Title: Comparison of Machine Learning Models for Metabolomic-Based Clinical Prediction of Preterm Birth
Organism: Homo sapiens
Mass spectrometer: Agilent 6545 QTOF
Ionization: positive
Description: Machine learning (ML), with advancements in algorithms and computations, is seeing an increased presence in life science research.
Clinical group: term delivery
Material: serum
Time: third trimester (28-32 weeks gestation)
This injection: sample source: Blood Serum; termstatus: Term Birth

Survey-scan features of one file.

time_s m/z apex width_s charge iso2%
447 303.111 3.5e4 6 1 2
447 201.148 3.0e4 4 1 1
447 490.221 2.8e4 3 1 3
447 538.252 2.5e4 4 1 3
447 246.118 6.3e3 4 2 -
447 275.116 4.2e3 4 1 -
447 127.112 5.7e3 7 1 -
447 247.119 4.5e3 4 2 -
449 149.570 2.3e4 9 1 3
449 131.001 6.1e3 9 - -
449 207.135 4.4e3 4 1 -
451 237.145 5.0e3 3 - -
452 283.151 8.8e4 3 1 1
453 337.161 4.8e3 4 1 -
457 214.120 2.6e4 3 1 -
457 192.138 2.5e4 3 1 -
457 407.202 6.1e3 6 1 -
459 335.182 4.2e3 3 1 -
459 409.218 3.6e3 4 1 -
462 355.208 4.3e4 6 1 2
464 250.177 3.4e4 8 1 -
465 311.182 4.3e4 3 1 1
466 304.283 6.1e3 4 1 -
466 451.228 5.9e3 3 1 -
466 351.176 8.5e3 4 1 -
468 483.255 5.7e3 11 - -
471 121.051 3.2e4 11 - -
471 230.248 5.0e4 4 1 1
471 158.154 2.3e4 3 1 -
472 228.269 1.0e5 5 1 -
473 304.283 3.8e3 4 1 -
474 403.264 4.3e3 11 - -
475 207.135 6.6e3 3 1 -
475 447.288 4.1e3 11 1 -
477 170.028 1.6e4 4 2 -
477 241.029 1.5e4 5 1 3
477 238.020 4.9e3 3 2 -
478 149.514 2.0e4 4 - -
478 258.534 5.5e3 3 2 -
478 321.166 4.7e3 3 1 -
478 224.074 1.6e4 4 1 3
479 303.156 2.6e4 4 1 -
479 407.203 1.2e5 4 1 2
481 271.187 1.6e4 4 1 -
481 277.140 3.9e3 4 1 -
485 297.167 1.6e4 3 1 2
489 255.156 8.1e3 4 1 -
493 263.161 3.8e3 4 1 -
495 233.151 5.3e3 4 1 -
495 220.133 1.3e5 3 1 1
495 174.128 3.0e4 4 1 -
496 409.162 9.3e4 4 1 2
498 325.198 4.7e4 3 1 -
498 158.962 4.4e3 131 - -
500 172.170 1.8e4 3 1 -
503 391.208 8.2e4 3 1 2
503 263.161 3.9e3 4 1 -
505 367.172 7.8e3 3 1 -
505 149.023 3.0e4 3 1 -
505 177.055 1.0e4 4 1 -
506 245.079 2.1e5 4 1 1
506 223.096 6.9e3 4 1 -
506 151.538 5.1e3 4 2 -
506 299.182 4.1e3 3 1 -
508 437.192 4.0e3 3 1 -
509 505.333 4.0e3 10 - -
512 363.176 5.0e3 3 1 -
513 409.219 4.4e4 3 1 2
513 369.226 8.7e3 4 1 -
513 331.151 6.8e3 3 1 -
513 222.149 7.4e4 3 1 1
515 461.307 5.0e3 10 - -
516 437.192 3.9e4 3 1 3
516 417.281 5.3e3 9 1 -
517 339.176 5.6e3 4 1 -
517 347.182 6.7e3 3 1 -
518 333.166 2.3e4 3 1 -
520 273.145 6.8e3 3 1 -
522 277.176 6.8e3 5 1 -
522 311.183 4.1e5 4 1 1
522 289.200 1.5e4 3 1 -
523 383.240 1.5e5 3 1 2
525 316.187 9.4e3 5 1 -
529 391.209 1.7e5 4 1 2
531 437.192 2.7e4 4 - -
531 409.174 1.2e5 4 1 2
531 387.192 1.1e4 3 1 3
532 194.118 8.5e3 4 1 -
535 325.162 3.6e3 4 1 -
536 316.187 1.3e4 3 1 -
537 241.177 4.7e3 4 1 -
538 425.213 1.4e4 3 1 -
538 607.401 4.0e3 11 - -
538 297.145 4.2e3 3 1 -
540 432.237 2.6e4 3 1 -
540 437.193 5.2e5 5 1 3
540 415.210 3.8e4 4 1 2
540 460.268 2.8e4 4 1 3
540 851.397 2.1e4 3 1 9
541 453.166 1.0e4 4 1 7
